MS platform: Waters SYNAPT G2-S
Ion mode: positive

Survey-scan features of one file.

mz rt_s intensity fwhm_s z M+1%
118.065 178 8.4e3 5 - -
226.144 178 3.0e3 5 - -
394.196 178 5.4e2 11 - -
167.107 180 3.2e3 7 1 16
151.076 180 1.7e3 5 - -
225.110 180 8.3e2 12 - -
168.102 180 8.0e2 6 - -
346.132 180 5.4e2 5 - -
284.092 180 4.5e2 8 - -
320.154 180 4.3e2 6 - -
301.070 180 4.3e2 18 - -
225.124 180 3.9e2 5 - -
266.138 181 8.3e3 6 1 16
269.172 181 4.8e3 11 1 15
140.107 181 4.0e3 5 - -
275.091 181 3.3e3 6 - -
130.050 181 3.0e3 5 - -
297.167 181 2.6e3 5 - -
149.060 181 2.5e3 6 - -
241.144 181 2.2e3 5 - -
111.081 181 2.1e3 5 - -
401.141 181 2.0e3 5 - -
208.095 181 1.9e3 5 - -
309.167 181 1.6e3 7 - -
163.112 181 1.5e3 9 - -
441.189 181 1.3e3 5 - -
195.137 181 8.6e2 3 - -
130.065 181 8.0e2 3 - -
441.209 181 5.4e2 6 - -
325.197 181 4.7e2 7 - -
239.163 181 4.6e2 14 - -
125.096 182 7.2e3 4 - -
264.121 182 7.0e3 4 - -
218.139 182 4.1e3 4 - -
149.096 182 2.5e3 6 - -
139.112 182 2.2e3 4 - -
191.143 182 1.5e3 5 - -
459.224 182 1.3e3 5 - -
297.077 182 1.2e3 4 - -
407.166 182 8.1e2 4 - -
182.117 182 6.6e2 5 - -
238.107 182 6.4e2 4 - -
265.107 182 6.0e2 8 - -
231.137 182 4.4e2 25 - -
447.091 183 5.7e3 4 1 23
209.154 183 7.1e2 9 - -
181.122 183 6.7e2 5 - -
206.046 183 4.2e2 8 - -
511.054 183 4.0e2 32 - -
369.149 183 3.7e2 20 - -
237.148 184 6.0e3 4 - -
219.138 184 3.3e3 5 - -
295.152 184 1.2e3 8 - -
211.169 184 1.1e3 9 - -
133.066 184 3.6e2 6 - -
436.160 185 4.3e3 4 - -
243.102 185 3.7e3 4 - -
245.155 185 5.9e2 4 - -
177.128 185 3.5e2 20 - -
435.113 186 7.5e3 4 1 18
465.073 186 4.7e3 4 - -
669.139 186 4.6e3 4 - -
206.081 186 4.5e3 4 - -
547.069 186 4.0e3 4 - -
464.067 186 3.7e3 4 - -
411.155 186 2.0e3 4 - -
193.159 186 1.7e3 6 - -
175.149 186 1.6e3 6 - -
319.060 186 1.4e3 4 - -
212.089 186 1.1e3 7 - -
321.167 186 9.8e2 6 - -
246.044 186 7.9e2 4 - -
395.204 186 6.5e2 4 - -
368.114 186 3.8e2 7 - -
469.072 186 3.7e2 4 - -
413.214 187 3.4e3 5 1 18
244.028 187 2.2e3 5 - -
250.045 187 8.8e2 5 - -
461.231 187 5.3e2 8 - -
373.222 187 5.0e2 4 - -
249.112 187 3.6e2 13 - -
487.060 187 3.5e2 4 - -
667.296 188 2.5e3 4 1 40
181.086 188 1.1e3 5 - -
267.157 188 1.1e3 7 - -
304.157 188 1.0e3 3 - -
302.196 188 7.7e2 5 - -
207.101 188 7.1e2 6 - -
192.102 189 7.8e3 4 - -
273.076 189 7.3e3 4 1 13
255.134 189 7.0e3 4 - -
279.134 189 2.5e3 4 - -
150.092 189 7.9e2 3 - -
327.133 189 7.1e2 4 - -
177.055 189 6.0e2 11 - -
346.168 189 5.4e2 6 - -
204.102 190 1.3e3 4 - -
311.144 190 9.1e2 8 - -
224.128 190 5.6e2 9 - -
383.112 191 7.8e3 4 - -
441.115 191 5.8e3 7 1 24
226.144 191 5.5e3 4 - -
419.133 191 2.6e3 6 - -
193.122 191 2.2e3 4 - -
253.143 191 1.5e3 4 - -
293.136 191 1.5e3 3 - -
107.049 191 1.2e3 7 - -
135.081 191 1.1e3 4 - -
160.991 191 1.1e3 4 - -
221.023 191 1.1e3 4 - -
205.121 191 3.6e2 13 - -
436.160 192 7.3e3 3 1 25
308.104 192 2.8e3 4 - -
123.044 192 2.5e3 4 - -
269.136 192 1.7e3 4 - -
225.149 192 1.4e3 6 - -
267.102 192 1.2e3 4 - -
151.112 192 1.2e3 5 - -
133.065 192 1.0e3 4 - -
350.162 192 1.0e3 7 - -
267.120 192 9.6e2 5 - -
339.121 192 7.4e2 5 - -
123.117 192 6.8e2 8 - -
147.045 192 6.2e2 5 - -
240.159 193 4.2e3 6 1 15
259.097 193 1.8e3 6 - -
147.117 193 1.1e3 7 - -
165.128 193 1.0e3 6 - -
332.153 193 7.0e2 7 - -
293.022 193 4.1e2 19 - -
121.102 194 5.2e3 5 - -
260.125 194 3.5e3 5 - -
135.117 194 2.7e3 5 - -
192.138 194 2.5e3 5 - -
145.101 194 2.1e3 5 - -
294.109 194 1.5e3 4 - -
191.143 194 1.2e3 6 - -
119.086 194 1.2e3 5 - -
107.086 194 1.1e3 6 - -
220.133 194 9.7e2 5 - -
273.073 194 4.5e2 8 - -
172.096 194 4.2e2 7 - -
269.187 196 7.7e2 6 - -
1132.115 196 5.2e2 5 3 181
425.177 196 5.0e2 8 - -
390.980 196 3.9e2 6 - -
109.065 196 3.5e2 11 - -
235.133 197 1.7e3 19 - -
463.086 197 1.6e3 5 - -
106.066 197 1.2e3 6 - -
217.123 197 1.2e3 5 - -
275.125 197 9.2e2 4 - -
413.995 197 8.6e2 9 - -
189.127 197 7.1e2 11 - -
339.018 197 6.3e2 13 - -
433.002 197 5.6e2 8 - -
266.139 198 2.7e3 5 - -
149.096 198 1.3e3 7 - -
151.076 198 5.8e2 8 - -
527.049 198 4.9e2 44 - -
493.034 198 4.2e2 10 - -
376.220 198 3.6e2 13 - -
507.113 199 7.6e3 4 1 27
277.047 199 5.2e3 14 1 17
412.142 199 4.5e3 7 1 19
181.122 199 3.5e3 5 - -
396.110 199 2.4e3 4 - -
331.081 199 1.5e3 4 - -
220.079 199 5.4e2 4 - -
254.139 199 4.6e2 5 - -
315.049 199 3.7e2 5 - -
459.128 200 8.4e3 4 1 20
181.122 200 3.3e3 9 - -
280.151 200 2.9e3 4 - -
477.102 200 1.6e3 4 - -
258.170 200 1.3e3 4 - -
481.115 200 1.0e3 5 - -
233.077 200 8.5e2 4 - -
243.030 200 7.2e2 3 - -
297.167 200 6.4e2 7 - -
199.075 200 6.2e2 13 - -
353.032 200 5.7e2 17 - -
330.138 200 5.2e2 6 - -
227.071 200 4.7e2 19 - -
139.007 200 4.1e2 5 - -
415.163 201 4.1e3 4 1 23
227.059 201 2.9e3 6 - -
430.128 201 1.2e3 4 - -
287.091 201 1.0e3 7 - -
216.138 201 1.0e3 4 - -
401.175 201 7.6e2 4 - -
219.138 201 7.5e2 7 - -
209.049 201 6.9e2 5 - -
301.070 201 6.3e2 8 - -
310.163 201 6.0e2 5 - -
265.141 201 5.7e2 8 - -
385.183 201 5.4e2 12 - -
268.155 201 4.7e2 10 - -
383.166 201 4.1e2 4 - -
293.018 201 3.5e2 10 - -
134.097 202 6.8e3 4 - -
261.121 202 3.6e3 4 - -
197.129 202 3.3e3 4 - -
211.094 202 2.4e3 5 - -
365.121 202 2.4e3 4 - -
360.165 202 1.9e3 4 - -
307.117 202 1.4e3 4 - -
251.126 202 6.3e2 6 - -
354.227 202 6.0e2 4 - -
199.181 202 5.4e2 9 - -
235.169 202 4.3e2 5 - -
265.144 202 3.9e2 22 - -
271.060 203 7.0e3 6 1 14
226.144 203 1.7e3 4 - -
337.161 203 6.6e2 4 - -
184.097 203 5.0e2 4 - -
265.105 203 4.7e2 7 - -
202.050 203 4.1e2 5 - -
295.152 204 8.5e2 11 - -
223.132 204 4.6e2 5 - -
307.058 204 4.1e2 13 - -
460.211 205 1.7e3 5 - -
399.163 205 4.7e2 12 - -
293.138 206 2.6e3 4 - -
197.081 206 2.5e3 4 - -
358.222 206 1.4e3 7 - -
504.206 206 1.3e3 4 - -
541.803 206 1.3e3 4 - -
176.071 206 1.2e3 4 - -
165.091 206 1.0e3 5 - -
509.161 206 9.5e2 4 - -
192.103 206 3.8e2 4 - -
130.065 207 3.0e3 6 - -
170.118 207 2.4e3 5 - -
198.112 207 1.8e3 5 - -
193.086 207 1.2e3 4 - -
370.222 207 1.2e3 5 - -
286.080 207 5.8e2 18 - -
407.087 207 5.3e2 22 - -
235.094 207 4.9e2 3 - -
238.105 208 8.5e3 4 1 10
141.091 208 4.5e3 5 - -
216.123 208 1.9e3 8 - -
229.122 208 9.4e2 5 - -
315.122 208 8.4e2 4 - -
279.120 208 8.0e2 7 - -
297.113 208 5.9e2 6 - -
201.128 208 3.7e2 11 - -
247.133 209 1.3e3 5 - -
180.102 209 4.0e2 9 - -
201.115 210 5.6e3 5 1 13
342.054 210 5.0e3 6 1 21
209.117 210 4.9e3 5 1 11
218.079 210 4.0e3 5 - -
234.148 210 3.0e3 5 - -
275.125 210 2.4e3 5 - -
411.162 210 2.1e3 4 - -
235.133 210 1.7e3 5 - -
218.118 210 1.2e3 4 - -
168.102 210 9.0e2 4 - -
186.091 210 8.7e2 6 - -
204.138 210 7.9e2 6 - -
144.082 210 7.9e2 7 - -
181.086 210 7.9e2 6 - -
382.046 210 7.8e2 5 - -
109.101 212 3.1e3 4 - -
383.173 212 1.7e3 7 - -
356.243 212 8.8e2 5 - -
342.229 212 8.6e2 5 - -
205.086 212 8.2e2 5 - -
344.152 212 5.9e2 6 - -
271.097 212 3.9e2 9 - -
285.076 213 2.6e3 22 - -
162.022 213 2.5e3 5 - -
215.128 213 1.7e3 6 - -
197.117 213 1.7e3 5 - -
413.141 213 1.7e3 5 - -
252.161 213 6.7e2 7 - -
237.110 213 6.1e2 7 - -
142.068 213 4.5e2 5 - -
1162.863 213 3.5e2 6 3 122
374.253 214 1.0e3 7 - -
385.179 214 6.0e2 10 - -
163.075 214 5.5e2 9 - -
169.123 214 4.3e2 4 - -
234.152 214 3.9e2 4 - -
541.094 215 7.4e3 4 1 22
133.102 215 6.0e3 5 1 14
278.136 215 5.9e3 5 1 14
256.154 215 5.2e3 4 1 13
211.169 215 4.9e3 4 1 10
193.159 215 4.7e3 4 - -
425.153 215 3.9e3 4 - -
119.086 215 2.8e3 5 - -
369.191 215 2.8e3 4 - -
557.066 215 2.2e3 4 - -
238.144 215 2.1e3 4 - -
387.201 215 1.9e3 5 - -
163.112 215 1.4e3 8 - -
181.123 215 1.3e3 5 - -
135.117 215 1.1e3 4 - -
233.152 215 1.1e3 6 - -
383.167 215 1.0e3 7 - -
471.154 215 8.4e2 7 - -
121.102 215 7.4e2 5 - -
617.092 215 6.2e2 4 - -
440.111 215 5.7e2 7 - -
215.070 215 4.9e2 4 - -
351.181 215 4.7e2 7 - -
523.114 215 4.5e2 4 - -
344.242 215 4.4e2 4 - -
125.096 216 9.6e2 4 - -
105.070 216 9.3e2 9 - -
213.077 216 5.7e2 7 - -
294.132 217 4.3e3 5 1 10
179.107 217 3.4e3 5 1 16
254.139 217 3.4e3 5 1 17
308.147 217 3.1e3 3 - -
153.091 217 2.6e3 4 - -
369.115 217 2.0e3 4 - -
272.149 217 1.8e3 5 - -
151.112 217 1.3e3 10 - -
341.218 217 7.9e2 4 - -
223.094 217 7.6e2 3 - -
264.122 217 6.3e2 4 - -
208.133 217 5.1e2 4 - -
461.108 218 4.4e3 5 - -
268.154 218 9.9e2 4 - -
301.162 218 6.4e2 6 - -
207.065 218 4.3e2 9 - -
304.114 218 4.2e2 6 - -
372.238 219 4.5e3 5 1 21
385.184 219 1.4e3 3 - -
165.055 219 6.0e2 4 - -
1162.525 219 4.6e2 9 - -
194.119 219 3.9e2 26 - -
376.215 220 6.9e2 4 - -
413.213 220 6.0e2 4 - -
328.213 221 7.8e2 6 - -
262.111 222 6.4e2 15 - -
372.970 222 3.9e2 5 - -
308.059 223 7.5e3 5 1 14
266.048 223 5.8e3 5 1 16
239.139 223 2.0e3 5 - -
134.097 223 1.6e3 4 - -
352.021 223 6.3e2 27 - -
307.116 223 5.9e2 7 - -
249.112 223 5.7e2 15 - -
221.118 223 4.5e2 6 - -
459.220 223 3.8e2 12 - -
330.041 224 6.5e3 5 1 16
220.043 224 6.1e3 5 - -
281.150 224 4.5e3 5 - -
249.146 224 4.2e3 4 - -
262.053 224 3.3e3 5 - -
173.132 224 1.4e3 4 - -
290.048 224 1.4e3 5 - -
176.108 224 1.1e3 6 - -
148.112 224 9.5e2 4 - -
309.167 224 9.3e2 4 - -
249.022 224 9.0e2 5 - -
191.143 224 6.9e2 8 - -
457.204 224 6.8e2 3 - -
319.105 224 6.5e2 3 - -
223.170 224 6.2e2 5 - -
109.101 224 6.0e2 8 - -
147.045 224 5.4e2 3 - -
137.096 224 5.0e2 11 - -
179.143 224 4.1e2 6 - -
135.117 225 7.4e3 5 1 10
153.128 225 6.5e3 5 - -
253.143 225 5.8e3 5 1 14
149.133 225 5.6e3 5 - -
206.154 225 5.4e3 5 - -
181.086 225 5.3e3 5 1 11
195.138 225 4.4e3 5 - -
217.123 225 4.3e3 5 - -
193.122 225 2.9e3 5 - -
118.050 225 2.8e3 5 - -
135.081 225 2.8e3 5 - -
189.128 225 2.5e3 5 - -
207.138 225 2.4e3 5 - -
267.120 225 2.2e3 7 - -
133.102 225 2.1e3 5 - -
159.117 225 2.0e3 5 - -
309.110 225 1.8e3 5 - -
182.082 225 1.7e3 4 - -
224.166 225 1.6e3 5 - -
195.100 225 1.6e3 6 - -
323.183 225 1.6e3 5 - -
107.086 225 1.3e3 8 - -
119.085 225 9.1e2 6 - -
175.112 225 7.1e2 6 - -
297.167 225 7.1e2 6 - -
123.081 225 6.8e2 5 - -
131.086 225 6.3e2 5 - -
193.086 225 6.2e2 7 - -
161.133 225 4.9e2 10 - -
859.194 225 3.9e2 12 - -
413.196 226 6.2e3 5 - -
